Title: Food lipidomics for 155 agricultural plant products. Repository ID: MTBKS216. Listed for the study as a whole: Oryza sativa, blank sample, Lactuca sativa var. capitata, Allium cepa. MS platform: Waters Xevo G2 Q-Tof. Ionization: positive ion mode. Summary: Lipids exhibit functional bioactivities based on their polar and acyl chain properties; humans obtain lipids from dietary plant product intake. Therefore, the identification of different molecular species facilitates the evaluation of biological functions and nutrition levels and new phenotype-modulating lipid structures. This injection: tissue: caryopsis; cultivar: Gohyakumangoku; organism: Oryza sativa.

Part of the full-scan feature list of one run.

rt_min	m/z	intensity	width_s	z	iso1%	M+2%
5.50	171.102	7.6e2	11	-	-	-
5.50	151.098	6.3e2	5	-	-	-
5.50	371.314	1.0e3	2	-	-	-
5.50	201.112	9.8e2	20	-	-	-
5.50	411.404	8.7e2	3	-	-	-
5.50	157.087	7.9e2	2	-	-	-
5.50	179.110	5.9e2	3	-	-	-
5.51	829.654	6.0e2	4	-	-	-
5.51	211.095	7.3e2	7	-	-	-
5.51	227.199	7.2e2	3	-	-	-
5.51	144.983	6.7e2	3	-	-	-
5.52	225.149	6.6e2	14	-	-	-
5.52	187.104	6.0e2	2	-	-	-
5.52	213.114	9.5e2	2	-	-	-
5.52	828.632	6.0e2	4	-	-	-
5.52	789.652	1.7e3	3	-	-	-
5.52	205.083	8.5e2	10	-	-	-
5.52	816.639	6.0e2	3	-	-	-
5.53	129.101	1.7e3	3	-	-	-
5.53	592.498	1.1e3	5	-	-	-
5.53	686.584	9.6e2	4	-	-	-
5.53	229.140	5.9e2	7	-	-	-
5.54	169.086	1.8e3	22	-	-	-
5.54	255.162	1.2e3	4	-	-	-
5.54	269.174	9.6e2	12	-	-	-
5.54	260.150	8.0e2	30	-	-	-
5.54	244.152	7.7e2	2	-	-	-
5.54	139.048	7.6e2	5	-	-	-
5.54	243.127	6.9e2	4	-	-	-
5.54	163.136	6.7e2	6	-	-	-
5.54	444.406	6.4e2	4	-	-	-
5.54	195.135	5.9e2	6	-	-	-
5.55	420.317	1.1e3	5	-	-	-
5.55	195.068	9.5e2	5	-	-	-
5.56	411.395	1.8e3	6	-	-	-
5.56	193.146	1.1e3	22	-	-	-
5.56	684.196	8.4e2	4	-	-	-
5.56	569.518	7.3e2	8	-	-	-
5.57	657.619	1.4e3	5	-	-	-
5.57	569.508	9.0e2	3	-	-	-
5.57	655.590	6.3e2	7	-	-	-
5.57	193.121	5.9e2	6	-	-	-
5.59	1186.020	1.3e3	3	-	-	-
5.59	601.537	1.1e3	9	-	-	-
5.60	183.105	1.2e3	7	-	-	-
5.60	267.153	9.3e2	7	-	-	-
5.60	123.081	8.1e2	49	-	-	-
5.60	700.613	7.9e2	9	-	-	-
5.60	157.087	7.5e2	5	-	-	-
5.62	169.088	1.7e3	16	-	-	-
5.62	700.649	1.7e3	5	-	-	-
5.62	399.344	9.6e2	13	-	-	-
5.62	842.670	7.4e2	8	-	-	-
5.64	842.657	1.1e3	8	-	-	-
5.64	267.147	8.8e2	9	-	-	-
5.64	929.759	7.5e2	12	-	-	-
5.66	171.133	7.4e2	14	-	-	-
5.68	708.621	1.7e3	11	-	-	-
5.68	662.499	8.6e2	8	-	-	-
5.68	1019.794	7.9e2	7	-	-	-
5.68	201.114	7.9e2	7	-	-	-
5.68	244.158	6.2e2	14	-	-	-
5.70	572.533	1.8e3	6	-	-	-
5.70	245.138	6.5e2	11	-	-	-
5.70	722.620	6.5e2	8	-	-	-
5.72	701.484	7.4e2	7	-	-	-
5.72	449.333	7.3e2	10	-	-	-
5.72	197.118	6.7e2	7	-	-	-
5.72	221.157	6.5e2	6	-	-	-
5.74	667.595	1.4e3	10	-	-	-
5.74	760.578	8.7e2	13	-	-	-
5.76	371.311	1.1e3	10	-	-	-
5.80	141.093	8.7e2	8	-	-	-
5.82	669.539	1.6e3	7	-	-	-
5.82	185.118	8.4e2	12	-	-	-
5.82	195.123	7.2e2	8	-	-	-
5.82	802.653	1.2e3	5	-	-	-
5.82	213.153	6.4e2	17	-	-	-
5.82	113.063	5.9e2	6	-	-	-
5.84	670.629	1.8e3	5	-	-	-
5.84	211.134	1.1e3	12	-	-	-
5.84	139.049	6.1e2	14	-	-	-
5.85	420.321	1.1e3	15	-	-	-
5.85	269.141	7.6e2	8	-	-	-
5.85	183.104	1.7e3	10	-	-	-
5.85	244.153	1.3e3	3	-	-	-
5.85	626.563	1.1e3	4	1	46	-
5.85	225.113	9.1e2	11	-	-	-
5.85	123.082	7.7e2	20	-	-	-
5.85	115.076	7.5e2	12	-	-	-
5.85	128.110	6.6e2	3	-	-	-
5.85	239.128	6.6e2	4	-	-	-
5.86	167.105	7.8e2	16	-	-	-
5.86	444.412	5.9e2	6	-	-	-
5.86	251.185	1.6e3	10	-	-	-
5.86	399.347	1.2e3	5	-	-	-
5.86	235.138	7.7e2	2	-	-	-
5.86	171.101	6.5e2	6	-	-	-
5.86	818.674	6.2e2	3	-	-	-
5.87	859.638	6.7e2	4	-	-	-
